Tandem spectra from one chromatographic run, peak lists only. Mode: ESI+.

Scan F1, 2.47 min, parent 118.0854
strong (>30%): 118.086
medium (5-30%): 89.079

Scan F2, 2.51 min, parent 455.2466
strong (>30%): 175.098 409.180 455.249
medium (5-30%): 89.065 99.041 120.061 120.079 121.102 129.099 133.083 136.079 149.082 151.054 151.098 151.115 155.073 158.085 159.077 170.087 177.109 183.117 199.091 207.062 209.078 211.103 228.128 239.114 243.120 253.122 266.112 283.173 321.656 367.198 390.060 436.118 452.243

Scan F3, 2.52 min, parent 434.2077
strong (>30%): 97.076 136.077 143.125 157.094 161.094 202.100 209.072 218.107 227.084 229.005 229.138 232.124 249.068 251.085 252.152 263.087 283.118 289.215 303.090 329.180 330.180 373.188 388.283 392.380 404.682 410.968 423.237 429.868 434.208
medium (5-30%): 152.983 183.041 261.148 297.019 385.695 387.097 411.154

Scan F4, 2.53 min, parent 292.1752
strong (>30%): 91.050 104.038 104.072 104.091 132.070 135.077 139.043 160.059 174.970 175.117 201.081 202.100 203.108 205.093 223.828 227.063 237.148 245.164 257.180 264.076 267.115 273.127 277.000 288.992 292.174
medium (5-30%): 122.082 133.068 156.082 195.044 229.047 261.074

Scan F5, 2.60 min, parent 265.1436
strong (>30%): 113.096 124.954 150.839 151.005 155.068 157.087 159.072 159.089 161.134 165.087 175.096 175.120 193.095 221.094 227.117 229.108 231.116 242.102 243.130 249.112 265.147
medium (5-30%): 179.085 189.127 237.969 246.093 247.092

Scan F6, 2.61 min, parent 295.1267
strong (>30%): 295.128
medium (5-30%): 85.090 86.096 91.056 95.050 97.031 99.078 113.961 115.039 131.974 133.047 134.051 139.050 155.075 163.068 167.070 173.083 177.988 181.067 193.056 195.122 237.068 241.058 242.071 244.123 258.077 261.134 262.138 272.021 272.152 275.141 279.076 279.147 281.209 292.140 293.096

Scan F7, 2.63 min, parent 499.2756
strong (>30%): 120.080 499.274
medium (5-30%): 89.059 99.045 117.074 128.048 133.103 138.863 166.103 174.896 185.053 189.075 195.122 195.147 199.097 201.003 213.136 216.101 217.101 234.109 255.134 261.127 265.111 272.089 282.146 285.196 331.076 331.174 364.149 367.187 395.110 395.465 453.197 455.224 490.276 492.206

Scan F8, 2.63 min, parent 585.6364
strong (>30%): 113.073 141.105 189.088 210.117 215.137 217.077 222.139 227.078 236.090 252.076 253.090 271.064 273.065 280.163 325.088 338.196 343.102 352.153 354.151 369.189 371.132 383.266 395.964 408.008 418.738 437.181 461.301 465.242 471.195 485.131 490.259 508.189 537.229 580.784 583.701 585.631

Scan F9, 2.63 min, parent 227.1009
strong (>30%): 109.099 112.025 115.071 139.050 149.064 174.129 181.057 205.091 209.156
medium (5-30%): 107.951 114.956 130.076 131.087 142.081 151.091 171.040 207.053 210.166 211.925

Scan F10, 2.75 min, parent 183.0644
strong (>30%): 95.050 106.037 121.068 123.045 124.078 125.021 137.062 140.046 153.060 155.070 165.090 177.978 183.063
medium (5-30%): 97.964 124.047 125.056 125.105 130.971 131.976 151.027 154.045 155.110 156.065 157.147 159.964

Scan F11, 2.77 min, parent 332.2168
strong (>30%): 149.061 173.125 201.122 219.134 268.153 310.107 313.146
medium (5-30%): 86.094 99.078 129.067 137.055 149.026 159.074 167.070 174.130 188.075 188.143 201.163 209.104 214.019 220.155 233.075 237.083 238.104 245.093 260.076 279.137 295.196 308.083 312.162 314.202 315.084 315.137 315.218 325.102 325.145

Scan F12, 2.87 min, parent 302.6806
strong (>30%): 83.049 89.057 90.062 99.043 100.050 101.065 111.044 119.089 121.027 131.071 133.085 151.101 153.079 155.064 165.092 167.103 175.101 185.107 188.094 197.112 199.101 220.123 228.137 232.127 241.157 243.121 252.130 258.061 259.103 265.105 267.159 268.817 272.132 282.116 283.082 294.169

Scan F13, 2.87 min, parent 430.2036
strong (>30%): 430.205
medium (5-30%): 96.070 121.023 123.077 157.095 157.139 163.078 167.070 177.112 188.127 195.053 201.125 211.098 223.079 227.174 229.078 247.083 264.160 285.159 289.915 312.095 313.153 316.189 329.151 356.144 363.656 369.013 372.190 374.710 381.226 404.702 409.245 413.220 416.252 423.164 428.258

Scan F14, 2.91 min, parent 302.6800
strong (>30%): 89.061 97.064 99.047 113.056 127.069 129.051 133.081 140.986 144.079 151.096 155.076 175.099 181.049 181.075 182.053 183.049 197.112 200.062 203.116 208.101 219.115 225.108 233.148 241.132 245.155 257.141 263.156 267.118 267.157 270.065 276.276 279.032 279.063 286.159 294.169 301.137

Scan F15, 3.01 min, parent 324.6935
strong (>30%): 89.058 90.063 99.045 111.040 133.084 133.105 148.069 151.096 155.067 173.079 175.099 181.053 188.099 206.128 208.096 211.150 215.126 219.119 221.130 227.966 239.059 250.133 259.109 263.149 273.117 279.010 283.109 283.189 289.161 289.222 290.089 291.241 307.190 316.177 316.682 323.149

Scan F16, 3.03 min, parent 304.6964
strong (>30%): 89.062 90.059 102.075 107.069 111.070 113.056 124.075 133.083 138.065 144.105 149.055 153.082 158.120 168.107 173.098 175.088 177.114 182.120 191.037 199.130 200.136 221.145 234.993 240.154 243.022 243.171 249.196 263.160 269.140 271.158 282.093 283.169 285.190 296.187 296.687 303.186

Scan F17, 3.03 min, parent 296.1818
strong (>30%): 89.060 91.080 102.068 110.071 115.084 121.100 123.046 124.075 133.085 133.101 137.130 145.018 155.098 159.067 163.078 175.096 177.110 179.099 181.060 192.171 195.119 197.102 211.130 214.115 221.127 222.148 243.137 245.022 249.074 261.197 267.187 271.087 277.120 279.186 279.225 287.130

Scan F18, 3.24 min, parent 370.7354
strong (>30%): 89.060 102.069 133.087 155.099 169.070 175.044 177.113 191.073 193.165 211.166 220.129 221.137 243.146 265.173 340.208 362.218 362.721
medium (5-30%): 103.043 109.101 115.073 135.096 137.062 155.063 178.111 190.118 199.125 208.133 209.141 219.121 263.128 275.089 283.184 337.159 363.224 367.168 369.159

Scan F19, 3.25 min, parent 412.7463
strong (>30%): 89.059 111.044 122.065 133.086 177.112 263.147 285.161 404.231 404.734 405.228
medium (5-30%): 90.063 99.042 100.052 125.060 131.068 155.070 160.048 175.095 197.112 199.093 217.107 219.123 221.138 239.149 241.135 283.174 287.150 305.160 327.200 329.190 355.394 371.225 376.197 382.218 393.210 412.747

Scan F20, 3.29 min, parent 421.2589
strong (>30%): 102.066 133.085 404.232 404.730 412.745 413.748
medium (5-30%): 89.058 90.061 111.042 122.031 124.084 125.096 129.054 133.103 137.060 143.071 144.078 177.112 197.117 221.139 238.138 239.151 241.130 250.932 265.166 272.170 274.137 283.177 285.161 293.680 296.150 316.690 382.226 405.237 414.948 415.231

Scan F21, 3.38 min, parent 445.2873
strong (>30%): 89.058 133.086 155.099 177.111 199.126 221.138 233.078 428.260 428.763 436.774 437.274
medium (5-30%): 102.064 113.056 117.091 124.079 134.090 137.100 155.071 163.091 166.093 182.091 208.136 219.121 230.114 230.154 244.154 253.126 295.685 298.161 317.701 409.841 429.259 429.761 437.731 437.772 439.257

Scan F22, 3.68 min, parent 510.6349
strong (>30%): 89.059 133.085 177.111
medium (5-30%): 90.062 107.072 111.044 113.059 134.089 137.058 155.071 168.107 179.101 219.128 221.139 223.159 239.154 249.806 265.163 269.130 276.149 283.174 287.145 327.195 327.209 331.177 375.197 406.912 415.211 415.256 428.237 459.277 460.286 461.291 503.300 507.489 508.286

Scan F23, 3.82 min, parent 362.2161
strong (>30%): 188.126 362.220
medium (5-30%): 104.071 105.032 111.044 115.075 123.057 129.053 155.103 163.074 163.103 167.065 181.123 188.154 194.090 199.057 221.113 221.144 226.019 228.203 244.993 258.099 264.144 272.165 273.133 291.193 306.178 307.191 307.236 308.178 314.269 315.119 317.187 343.142 345.144 345.200

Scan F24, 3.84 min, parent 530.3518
strong (>30%): 133.084 530.354
medium (5-30%): 89.060 103.073 117.089 118.087 120.078 125.098 126.061 129.094 134.083 145.070 162.120 173.119 175.083 176.100 177.118 183.106 206.136 249.033 253.125 295.094 297.221 317.168 342.932 353.220 369.140 370.860 376.197 471.315 505.812 513.315 514.306 521.154 525.277 527.404

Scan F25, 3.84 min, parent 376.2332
strong (>30%): 151.098 156.990 165.123 170.116 177.088 188.126 206.135 211.026 247.180 251.259 258.134 313.155 323.209 341.203 347.127 376.232
medium (5-30%): 99.045 102.137 137.093 149.096 151.074 190.027 214.089 229.147 233.073 246.162 277.219 292.120 295.190 301.165 303.021 305.125 357.124 358.113 359.228 361.170

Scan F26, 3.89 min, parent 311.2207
strong (>30%): 90.096 93.074 99.045 107.081 110.070 116.071 119.089 123.090 155.107 156.070 156.109 158.100 168.081 169.075 182.894 185.126 187.101 187.150 188.078 193.157 201.931 209.116 211.164 212.179 227.072 229.063 246.118 275.207 277.133 281.082 293.115 293.203 294.212 295.213 297.153 311.218

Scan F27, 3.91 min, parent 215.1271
strong (>30%): 91.054 109.065 109.101 133.063 133.098 151.081 151.106 155.016 172.087 197.009 198.937 199.129
medium (5-30%): 152.109 152.197 180.926 200.074

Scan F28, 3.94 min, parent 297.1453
strong (>30%): 99.080 132.072 150.069 162.069 167.082 175.096 181.121 190.079 204.115 209.119 210.120 211.072 213.087 219.121 223.076 223.801 251.102 257.065 260.009 261.084 263.173 279.141 280.133 285.069 295.195 297.149
medium (5-30%): 95.050 113.065 136.110 195.103 199.071 200.152 219.082 233.103 261.158 278.163

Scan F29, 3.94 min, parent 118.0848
strong (>30%): 118.086
medium (5-30%): 91.056 101.037

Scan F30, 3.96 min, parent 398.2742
strong (>30%): 103.073 147.102 250.167 398.272
medium (5-30%): 89.065 108.084 110.066 113.056 117.091 127.076 140.074 145.099 155.098 165.115 168.025 172.100 183.093 192.069 201.113 207.128 211.135 217.084 219.151 235.153 269.134 280.176 280.233 283.146 284.187 287.170 332.880 337.221 359.246 364.237 380.202 383.146

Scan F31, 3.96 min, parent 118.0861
strong (>30%): 118.086
medium (5-30%): 99.023

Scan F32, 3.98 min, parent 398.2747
strong (>30%): 103.075 147.098 398.276
medium (5-30%): 99.041 135.114 137.065 149.094 169.088 176.105 184.070 185.083 186.064 201.096 223.141 223.923 227.175 233.055 235.158 239.145 251.105 254.107 257.123 265.173 291.156 298.199 345.208 365.190 365.226 372.934 380.198 381.257 382.271 383.126 396.207 396.237 396.272

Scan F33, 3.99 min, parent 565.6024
strong (>30%): 89.058 90.097 91.044 99.045 133.085 144.071 154.052 175.093 177.112 199.129 209.104 212.133 220.087 221.138 254.195 272.106 321.653 371.247 373.226 384.737 415.244 558.092 558.552 563.308
medium (5-30%): 87.058 102.064 131.065 165.080 210.120 227.114 252.169 263.154 285.170 293.079 324.018 393.225

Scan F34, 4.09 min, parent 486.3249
strong (>30%): 103.076 486.330
medium (5-30%): 99.082 115.088 125.096 133.086 135.073 147.101 148.105 155.093 160.086 169.109 169.127 172.139 179.109 188.081 235.089 259.161 266.142 272.133 283.062 288.165 317.145 319.109 326.193 333.207 335.118 398.095 401.951 419.215 430.336 439.713 449.243 459.280 472.106 484.258

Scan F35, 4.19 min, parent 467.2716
strong (>30%): 99.080 103.079 109.061 121.040 121.074 133.084 139.048 139.111 167.103 172.092 175.107 195.094 197.104 215.133 227.134 234.127 239.142 243.168 251.130 273.199 275.164 314.171 329.202 334.085 338.105 371.228 415.239 421.260 422.992 431.266 445.656 447.231 450.280 459.258 465.245 467.278

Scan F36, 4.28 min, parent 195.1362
strong (>30%): 90.976 91.052 92.893 123.121 137.132 149.130 159.114 170.975 176.116 185.097 195.134

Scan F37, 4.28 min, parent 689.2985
strong (>30%): 195.103 689.300
medium (5-30%): 83.047 129.058 163.035 163.079 163.106 177.096 194.060 209.069 215.123 229.111 248.046 271.153 277.153 283.119 295.237 328.311 347.227 353.227 354.227 355.117 355.218 357.199 361.177 393.227 413.240 422.195 436.749 456.200 465.126 479.255 527.253 543.294 644.355 656.349

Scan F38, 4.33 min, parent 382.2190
strong (>30%): 123.081 382.221
medium (5-30%): 107.051 125.058 148.122 155.078 159.913 165.092 170.118 179.067 188.122 193.120 195.099 200.856 202.106 210.115 211.112 216.961 229.171 231.153 237.096 247.073 248.200 261.142 266.148 271.169 311.225 319.194 323.181 325.078 349.210 358.658 362.240 365.182 365.239 380.229

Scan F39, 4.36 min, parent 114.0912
strong (>30%): 114.090 114.118

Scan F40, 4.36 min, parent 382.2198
strong (>30%): 227.150 382.223
medium (5-30%): 93.064 104.067 115.109 127.114 127.875 145.101 148.042 149.092 153.055 155.106 165.051 175.146 183.120 199.178 227.174 233.112 233.152 235.138 237.050 247.127 249.143 277.054 281.169 287.127 305.073 331.029 339.239 349.234 362.289 365.247 367.160 380.194 380.221 380.266

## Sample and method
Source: Homo sapiens
Instrument: maXis
Study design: Skin swabs from healthy volunteers were collected weekly over 9 weeks while beauty product use was stopped, then a set of common products was applied, then normal routines resumed. The study asks how personal care products change skin chemistry and how long their ingredients persist.
Sample: method: C18 positive ESI, maXis Q-TOF; clinical group: healthy; time: week 9; treatment: personal products resumed; material: skin swab, Face
Title: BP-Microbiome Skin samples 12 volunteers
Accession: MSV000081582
